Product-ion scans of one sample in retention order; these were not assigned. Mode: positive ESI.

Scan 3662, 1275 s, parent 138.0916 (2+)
<mz_values>121.0651 103.0545 94.7152 91.0546 86.3671 86.3428 82.5077 78.9964 78.9644 78.9596 78.9349 75.6355 72.5216 72.5170</mz_values>
<intensity_values>100 9 6 6 6 6 6 7 6 9 8 9 6 10</intensity_values>

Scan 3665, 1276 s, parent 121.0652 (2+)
<mz_values>121.0651 105.0455 103.0547 95.0497 93.0705 91.0549 86.1936 77.0392 75.5864 75.5474 72.4327 53.0394</mz_values>
<intensity_values>100 9 36 19 30 28 2 5 1 2 2 6</intensity_values>

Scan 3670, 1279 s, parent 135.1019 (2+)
<mz_values>132.2782 118.7829 111.5678 107.8769 96.2189 85.6447 78.2268 77.7545 75.0159 74.9722 73.0656 71.8188 64.4110 58.9329</mz_values>
<intensity_values>14 14 16 16 14 14 16 14 13 15 100 15 14 17</intensity_values>

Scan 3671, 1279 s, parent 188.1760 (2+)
<mz_values>188.1759 171.1497 153.5437 117.1029 114.0919 100.0761 94.4558 84.0818 77.9475 75.4311 72.3196 72.0816 69.4161 58.0661</mz_values>
<intensity_values>100 39 5 5 9 22 4 10 4 4 4 44 4 9</intensity_values>

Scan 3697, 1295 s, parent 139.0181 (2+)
<mz_values>154.1493 132.1416 128.7123 122.0690 96.2311 95.0107 86.3700 86.1853 86.1775 82.5859 78.8212 77.9459 58.9388 56.9656</mz_values>
<intensity_values>16 16 19 22 21 16 23 16 17 18 17 18 19 100</intensity_values>

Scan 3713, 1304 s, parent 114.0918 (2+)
<mz_values>114.0917 107.8852 104.2510 97.0652 96.0813 82.4789 79.0549 78.9786 78.8874 78.8817 75.6059 72.4492 69.5572 69.0706</mz_values>
<intensity_values>100 1 1 2 5 1 6 1 1 1 1 1 1 6</intensity_values>

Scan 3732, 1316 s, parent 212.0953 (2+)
<mz_values>212.0953 168.0688 123.0114 90.0920 88.0766 72.0816 59.0499 58.0661</mz_values>
<intensity_values>100 1 3 2 1 4 1 4</intensity_values>

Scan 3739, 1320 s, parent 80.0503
<mz_values>80.0503 53.0396</mz_values>
<intensity_values>100 1</intensity_values>

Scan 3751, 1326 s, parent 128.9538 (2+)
<mz_values>128.9537 93.8164 89.4998 86.3588 85.4814 85.4754 81.7214 78.2104 78.2046 74.9156 71.8293 71.8238 62.9826 54.1255</mz_values>
<intensity_values>100 2 2 2 3 2 3 3 3 3 2 2 21 2</intensity_values>

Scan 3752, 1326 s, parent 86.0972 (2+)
<mz_values>96.2197 86.0971 82.2204 78.6790 72.2694 72.2591 72.1992 72.1890 69.3401 69.3024 69.2835 69.0708 66.5993 58.9328</mz_values>
<intensity_values>1 100 1 1 1 1 1 1 1 1 1 6 1 1</intensity_values>

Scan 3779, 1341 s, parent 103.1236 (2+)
<mz_values>86.0971 69.0707</mz_values>
<intensity_values>100 8</intensity_values>

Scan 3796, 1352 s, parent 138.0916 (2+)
<mz_values>153.9022 121.7787 121.0651 107.8688 86.3558 85.9527 85.7953 82.1783 78.6961 78.6425 75.3804 70.6903 69.3111 54.1215</mz_values>
<intensity_values>7 6 100 5 6 5 6 6 5 8 7 6 5 5</intensity_values>

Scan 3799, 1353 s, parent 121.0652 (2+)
<mz_values>121.0651 107.8579 105.0451 103.0547 95.0497 93.0705 91.0548 78.9295 78.8149 77.0393 69.4837 54.1172 53.0394 51.0240</mz_values>
<intensity_values>100 1 10 31 15 28 22 2 2 5 2 1 6 2</intensity_values>

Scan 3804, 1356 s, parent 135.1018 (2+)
<mz_values>90.3360 89.0604 86.2430 86.2148 86.1763 78.9709 78.9391 78.9076 78.8827 75.5888 75.5606 73.0655 72.4480 69.5663</mz_values>
<intensity_values>17 18 20 18 17 20 18 19 24 20 18 100 20 19</intensity_values>

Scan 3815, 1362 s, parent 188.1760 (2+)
<mz_values>188.1760 171.1497 117.1024 100.0764 90.0072 85.9623 82.1833 78.6487 78.6045 75.3418 75.3370 72.2349 72.2305 72.0816</mz_values>
<intensity_values>97 51 17 52 6 5 6 7 6 7 7 6 7 100</intensity_values>

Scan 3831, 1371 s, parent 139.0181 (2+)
<mz_values>154.0878 132.1819 122.0676 107.8711 86.3544 78.9701 78.9629 77.9340 75.6466 72.5035 69.5510 66.8338 66.7981 56.9657</mz_values>
<intensity_values>16 15 23 19 16 18 19 16 23 19 16 23 15 100</intensity_values>

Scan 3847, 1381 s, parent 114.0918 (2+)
<mz_values>114.0918 107.8798 96.0812 86.1941 82.5150 82.4375 79.0549 78.9903 78.9086 78.8260 75.6493 72.5506 69.0708 58.9355</mz_values>
<intensity_values>100 1 5 1 1 1 5 1 1 1 1 1 5 1</intensity_values>

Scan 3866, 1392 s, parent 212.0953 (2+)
<mz_values>212.0952 123.0112 90.0920 88.0763 72.0816 59.0500 58.0660</mz_values>
<intensity_values>100 3 3 1 3 1 5</intensity_values>

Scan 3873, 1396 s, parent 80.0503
<mz_values>80.0503 53.0396</mz_values>
<intensity_values>100 2</intensity_values>

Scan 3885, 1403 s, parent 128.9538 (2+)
<mz_values>128.9538 107.8826 99.6006 96.2310 94.6326 86.3658 86.2842 79.0802 78.9921 78.9461 78.8941 75.5548 62.9826 61.9748</mz_values>
<intensity_values>100 2 2 2 2 2 2 2 2 3 2 2 18 2</intensity_values>

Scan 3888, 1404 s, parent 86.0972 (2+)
<mz_values>90.1366 86.0971 82.3385 82.3029 78.8243 78.7658 75.5025 72.3903 72.3391 69.4671 69.4630 69.3911 69.0706 64.0813</mz_values>
<intensity_values>1 100 1 1 1 1 1 1 1 1 1 1 6 1</intensity_values>

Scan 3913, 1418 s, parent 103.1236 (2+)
<mz_values>86.0971 69.0707</mz_values>
<intensity_values>100 7</intensity_values>

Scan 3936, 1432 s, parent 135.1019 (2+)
<mz_values>138.5716 97.8278 85.2103 81.3809 77.9559 77.9449 77.9376 74.6738 74.6005 73.0657 71.6205 70.6988 68.7222 68.5373</mz_values>
<intensity_values>12 13 12 15 14 20 14 13 14 100 13 14 13 12</intensity_values>

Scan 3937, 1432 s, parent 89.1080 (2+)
<mz_values>72.0816</mz_values>
<intensity_values>100</intensity_values>

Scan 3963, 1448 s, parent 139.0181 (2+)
<mz_values>154.0957 121.9170 86.1987 86.1922 86.1861 82.4094 82.4031 82.3733 78.8649 78.8309 75.5436 72.4123 72.3988 56.9657</mz_values>
<intensity_values>21 23 23 25 25 26 22 23 28 29 21 22 25 100</intensity_values>

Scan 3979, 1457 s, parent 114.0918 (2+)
<mz_values>121.7833 114.0917 96.0815 90.2693 82.2886 79.0551 78.7690 78.7532 75.5533 75.4515 72.4395 70.6956 69.0707 58.9346</mz_values>
<intensity_values>1 100 5 1 1 7 1 1 1 1 1 1 7 2</intensity_values>

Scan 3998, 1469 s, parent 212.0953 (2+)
<mz_values>212.0954 168.0693 123.0112 90.0920 88.0764 72.0817 59.0500 58.0660</mz_values>
<intensity_values>100 1 3 3 1 4 1 5</intensity_values>

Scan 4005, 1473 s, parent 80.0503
<mz_values>80.0502 53.0395</mz_values>
<intensity_values>100 1</intensity_values>

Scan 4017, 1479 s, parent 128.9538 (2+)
<mz_values>128.9538 121.7772 96.2191 86.3601 86.2238 86.1961 86.1695 82.4179 82.3859 78.8518 75.5301 72.4121 69.4847 62.9826</mz_values>
<intensity_values>100 2 2 2 3 2 2 2 2 2 2 3 2 23</intensity_values>

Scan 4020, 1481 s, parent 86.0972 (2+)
<mz_values>86.0971 78.6686 78.6638 78.6442 77.9456 72.2325 69.5276 69.3883 69.3152 69.0706 66.5903 64.0871</mz_values>
<intensity_values>100 1 1 1 1 1 1 1 1 6 1 1</intensity_values>

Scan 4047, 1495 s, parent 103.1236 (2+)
<mz_values>86.0971 69.0706</mz_values>
<intensity_values>100 9</intensity_values>

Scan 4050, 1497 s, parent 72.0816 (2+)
<mz_values>89.8540 85.8200 75.2067 72.0816 69.2515 69.2127 66.4699 66.4468 63.8869 63.8652 55.0552 54.1295 54.1268</mz_values>
<intensity_values>1 1 1 100 1 1 1 1 1 1 1 1 1</intensity_values>

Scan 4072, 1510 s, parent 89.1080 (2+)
<mz_values>72.0816</mz_values>
<intensity_values>100</intensity_values>

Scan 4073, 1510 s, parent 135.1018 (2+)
<mz_values>153.6372 131.7154 109.4317 86.3638 85.9672 78.6892 78.6516 78.5295 77.9460 75.3499 75.3417 75.3364 75.2268 73.0655</mz_values>
<intensity_values>17 19 19 16 18 17 18 16 17 17 17 18 18 100</intensity_values>

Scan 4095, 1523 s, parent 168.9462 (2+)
<mz_values>152.0708 134.0604 128.9538 62.9825</mz_values>
<intensity_values>25 11 100 6</intensity_values>

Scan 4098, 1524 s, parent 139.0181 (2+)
<mz_values>132.0813 121.7811 104.1761 99.1603 86.1046 82.3239 82.3182 78.8742 78.7872 78.7809 75.6052 75.5049 75.4625 56.9657</mz_values>
<intensity_values>22 27 20 22 29 22 21 21 22 25 24 23 20 100</intensity_values>

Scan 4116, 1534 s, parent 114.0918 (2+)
<mz_values>114.0917 99.2031 96.0812 94.6188 86.3580 86.1500 82.3628 79.0550 78.8198 77.9389 75.5007 75.4275 72.3870 69.0707</mz_values>
<intensity_values>100 1 5 1 1 1 1 6 2 1 1 1 1 4</intensity_values>

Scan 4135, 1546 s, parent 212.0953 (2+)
<mz_values>212.0952 168.0693 123.0111 90.0921 88.0764 72.0815 58.0660</mz_values>
<intensity_values>100 1 3 3 1 3 5</intensity_values>

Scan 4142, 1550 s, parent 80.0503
<mz_values>80.0502 53.0395</mz_values>
<intensity_values>100 1</intensity_values>

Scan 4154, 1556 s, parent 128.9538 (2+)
<mz_values>128.9538 121.7800 96.2214 82.3299 78.9034 78.8731 77.9390 75.5542 75.5339 75.4752 69.4937 69.4337 62.9826 61.9748</mz_values>
<intensity_values>100 1 1 1 1 1 1 1 1 1 1 1 20 1</intensity_values>

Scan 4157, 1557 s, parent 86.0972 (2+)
<mz_values>96.2170 86.0971 82.0383 81.9120 78.5066 78.4769 78.4297 75.1167 75.0186 72.0021 69.0928 69.0707 69.0343 66.3589</mz_values>
<intensity_values>1 100 1 1 1 1 1 1 1 1 1 6 1 1</intensity_values>

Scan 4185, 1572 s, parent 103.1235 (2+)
<mz_values>86.0971 69.0707</mz_values>
<intensity_values>100 9</intensity_values>

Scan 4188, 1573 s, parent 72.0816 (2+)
<mz_values>72.0816 55.0552</mz_values>
<intensity_values>100 1</intensity_values>

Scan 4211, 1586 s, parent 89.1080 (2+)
<mz_values>72.0816</mz_values>
<intensity_values>100</intensity_values>

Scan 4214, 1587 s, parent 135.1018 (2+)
<mz_values>107.8813 89.8322 85.8780 85.8169 82.0436 78.5726 78.5188 78.4990 75.2622 75.1874 73.0656 72.1611 72.1411 72.1098</mz_values>
<intensity_values>18 19 18 20 19 19 19 18 24 20 100 19 21 18</intensity_values>

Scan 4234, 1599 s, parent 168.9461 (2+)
<mz_values>152.0705 134.0606 128.9537 62.9826</mz_values>
<intensity_values>20 7 100 5</intensity_values>

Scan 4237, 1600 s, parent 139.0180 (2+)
<mz_values>154.0739 121.8056 107.8738 82.3180 78.8444 78.8073 78.7462 78.7130 78.7084 72.3940 72.3429 72.3318 72.2926 56.9656</mz_values>
<intensity_values>29 27 27 26 31 38 31 40 26 26 34 27 26 100</intensity_values>

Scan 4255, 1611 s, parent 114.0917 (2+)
<mz_values>114.0917 107.8635 96.2143 96.0812 86.0961 79.0550 78.7808 77.9326 72.3985 72.3667 71.0864 69.0707 58.9283 55.0552</mz_values>
<intensity_values>100 1 1 5 2 9 1 1 1 1 1 5 1 1</intensity_values>

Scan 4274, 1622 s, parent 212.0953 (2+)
<mz_values>212.0952 168.0690 123.0114 90.0921 88.0762 86.3609 85.7745 78.4898 75.1744 72.0816 69.1616 59.0500 58.0660</mz_values>
<intensity_values>100 1 3 3 2 1 1 1 1 5 1 1 6</intensity_values>

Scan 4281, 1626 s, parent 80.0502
<mz_values>80.0502 53.0395</mz_values>
<intensity_values>100 2</intensity_values>

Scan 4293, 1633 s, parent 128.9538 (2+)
<mz_values>128.9537 107.8859 94.1585 94.0627 81.9826 78.6022 78.5256 78.4603 78.4385 77.9466 75.2663 75.1863 69.7790 62.9827</mz_values>
<intensity_values>100 1 1 2 2 2 1 2 2 2 1 2 1 20</intensity_values>

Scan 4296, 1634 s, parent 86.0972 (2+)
<mz_values>94.2810 89.9500 86.0971 82.0623 78.6150 78.5729 78.5233 75.2348 69.3339 69.2853 69.2812 69.0707 66.4494 58.9322</mz_values>
<intensity_values>1 1 100 1 1 1 1 1 1 1 1 7 1 1</intensity_values>

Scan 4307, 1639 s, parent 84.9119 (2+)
<mz_values>84.9119 78.5536</mz_values>
<intensity_values>100 1</intensity_values>

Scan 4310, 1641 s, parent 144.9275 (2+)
<mz_values>144.9273 121.9665 86.3633 82.2328 78.7575 78.7060 78.6849 77.9443 77.7780 75.3839 72.2959 70.6964 64.4169 62.9299</mz_values>
<intensity_values>76 100 7 7 6 7 6 7 6 6 7 7 6 46</intensity_values>

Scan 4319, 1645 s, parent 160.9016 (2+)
<mz_values>160.9015 154.1177 107.8739 99.0780 94.4876 78.7234 78.7070 78.6979 78.6531 75.3881 75.3838 72.2786 64.4127 58.9341</mz_values>
<intensity_values>100 2 2 2 2 2 2 3 2 2 2 3 2 2</intensity_values>

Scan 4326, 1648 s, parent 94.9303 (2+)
<mz_values>107.8740 94.9302 90.0594 78.6697 77.9387 75.3572 75.3524 75.3045 72.2757 72.2705 72.2501 72.2003 66.5895 64.0037</mz_values>
<intensity_values>3 100 3 3 3 3 3 3 4 4 3 3 3 3</intensity_values>

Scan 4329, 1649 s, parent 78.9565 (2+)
<mz_values>96.2265 96.2205 94.1948 86.3623 86.1861 86.0887 78.9563 75.2081 72.3464 69.3124 69.2938 66.6708 64.4139 63.9988</mz_values>
<intensity_values>18 21 18 19 15 16 100 16 16 19 16 17 15 22</intensity_values>

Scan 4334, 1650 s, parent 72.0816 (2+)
<mz_values>72.0816 55.0551</mz_values>
<intensity_values>100 1</intensity_values>

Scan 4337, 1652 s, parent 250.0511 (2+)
<mz_values>250.0512 160.9670 121.7745 85.8610 85.8275 82.0885 82.0523 82.0257 78.6528 78.5453 78.5254 78.5208 78.5005 75.2171</mz_values>
<intensity_values>100 45 4 4 3 4 3 3 4 3 4 4 4 3</intensity_values>

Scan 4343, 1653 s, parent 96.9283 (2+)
<mz_values>107.8717 96.9283 86.3599 78.8890 78.8839 78.8663 78.8538 75.5362 72.4238 72.4192 72.3906 69.5204 69.5014 66.7285</mz_values>
<intensity_values>7 100 8 8 7 8 7 7 7 7 7 8 7 8</intensity_values>

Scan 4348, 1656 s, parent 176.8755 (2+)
<mz_values>176.8755 78.3200</mz_values>
<intensity_values>100 1</intensity_values>

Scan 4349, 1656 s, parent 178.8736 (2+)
<mz_values>178.8736 153.8728 131.9200 86.3625 85.9712 85.9467 85.9228 82.1678 78.6548 78.6334 78.5886 78.5209 75.1945 72.1165</mz_values>
<intensity_values>100 2 1 2 2 1 1 2 2 2 1 1 1 1</intensity_values>

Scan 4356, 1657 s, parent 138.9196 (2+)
<mz_values>154.4991 121.7758 107.8692 99.5533 94.9305 86.4348 86.3591 79.0811 78.9973 78.9867 75.7964 75.6609 72.6271 56.9658</mz_values>
<intensity_values>32 27 28 29 51 36 43 46 28 28 28 38 36 100</intensity_values>

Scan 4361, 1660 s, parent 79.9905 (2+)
<mz_values>53.0395</mz_values>
<intensity_values>100</intensity_values>

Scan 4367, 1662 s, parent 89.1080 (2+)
<mz_values>72.0816</mz_values>
<intensity_values>100</intensity_values>

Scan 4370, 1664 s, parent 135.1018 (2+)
<mz_values>121.7769 107.8698 96.2169 94.6435 79.0929 79.0184 78.9339 78.9281 73.0658 72.5273 72.4939 72.4721 69.5513 66.9559</mz_values>
<intensity_values>17 18 20 19 18 16 26 17 100 16 17 19 17 17</intensity_values>

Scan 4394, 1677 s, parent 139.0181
<mz_values>132.1048 107.8763 96.2266 94.9306 85.8317 78.5873 78.5343 78.5158 75.2770 75.2100 72.2154 72.1760 56.9658 56.1045</mz_values>
<intensity_values>31 37 32 42 32 34 39 39 31 34 29 31 100 27</intensity_values>

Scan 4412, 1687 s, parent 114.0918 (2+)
<mz_values>114.0917 107.8823 97.0650 96.0813 94.3579 86.3646 79.0549 78.6666 78.6619 75.3161 72.2440 72.2337 72.0815 69.0706</mz_values>
<intensity_values>100 1 1 4 1 1 7 1 2 1 1 1 1 5</intensity_values>

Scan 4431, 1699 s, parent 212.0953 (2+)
<mz_values>212.0953 123.0113 90.0922 88.0765 72.0816 58.0660</mz_values>
<intensity_values>100 4 2 2 4 5</intensity_values>

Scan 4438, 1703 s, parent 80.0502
<mz_values>80.0502 53.0395</mz_values>
<intensity_values>100 1</intensity_values>

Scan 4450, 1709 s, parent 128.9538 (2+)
<mz_values>128.9538 114.2621 100.1899 78.7820 78.6009 78.5953 77.9446 72.2857 72.1837 64.4191 64.4153 63.3050 62.9826 54.1283</mz_values>
<intensity_values>100 3 3 2 3 4 3 3 4 3 3 2 24 3</intensity_values>

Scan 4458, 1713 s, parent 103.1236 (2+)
<mz_values>86.0972 69.0709</mz_values>
<intensity_values>100 7</intensity_values>

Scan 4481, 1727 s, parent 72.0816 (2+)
<mz_values>72.0816 55.0552</mz_values>
<intensity_values>100 1</intensity_values>

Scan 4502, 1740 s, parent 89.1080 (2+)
<mz_values>72.0816</mz_values>
<intensity_values>100</intensity_values>

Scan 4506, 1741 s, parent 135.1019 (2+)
<mz_values>153.9929 132.0301 107.8639 90.0292 85.8732 82.2294 78.6756 78.5439 77.9335 75.3594 75.3549 75.2637 73.0655 70.6883</mz_values>
<intensity_values>22 17 24 18 18 17 17 17 21 17 19 16 100 15</intensity_values>

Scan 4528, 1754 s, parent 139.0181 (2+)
<mz_values>154.0373 154.0191 132.0505 132.0289 107.8666 100.1727 96.2134 86.0608 78.7355 72.1462 72.1235 69.2971 58.9296 56.9657</mz_values>
<intensity_values>14 16 18 17 18 14 15 15 14 15 14 14 14 100</intensity_values>

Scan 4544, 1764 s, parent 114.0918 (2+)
<mz_values>114.0918 107.8746 97.0656 96.2168 96.0813 94.2253 85.9265 85.8971 79.0550 75.2859 75.2814 69.0707 63.9271 55.0552</mz_values>
<intensity_values>100 1 1 1 5 1 1 1 7 2 1 5 1 1</intensity_values>

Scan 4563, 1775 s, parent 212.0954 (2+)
<mz_values>212.0953 168.0684 123.0111 90.0922 88.0764 72.0817 59.0501 58.0661</mz_values>
<intensity_values>100 1 4 3 2 5 1 5</intensity_values>

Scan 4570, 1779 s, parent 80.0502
<mz_values>80.0503 53.0395</mz_values>
<intensity_values>100 2</intensity_values>

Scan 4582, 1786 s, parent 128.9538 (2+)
<mz_values>128.9538 103.9990 96.2168 85.9455 82.1685 78.6650 78.6351 78.5386 77.9348 75.3531 75.3254 72.2460 72.1118 62.9826</mz_values>
<intensity_values>100 2 2 2 2 3 3 3 2 2 2 2 2 23</intensity_values>

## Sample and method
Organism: Homo sapiens
Mass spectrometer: Thermo Q Exactive HF hybrid Orbitrap
Study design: Global polar stool metabolomics in children at high risk of peanut allergy, comparing those who developed peanut allergy with those who stayed tolerant. Stool was sampled in infancy and again in mid-childhood from the same children.
Sample: time: infancy; clinical group: not peanut allergic (tolerant); material: feces; allergic infant: Tolerant infant; chromatography: HILIC; SeQuant ZIC-pHILIC (150 x 2.1 mm,5um)
Dataset: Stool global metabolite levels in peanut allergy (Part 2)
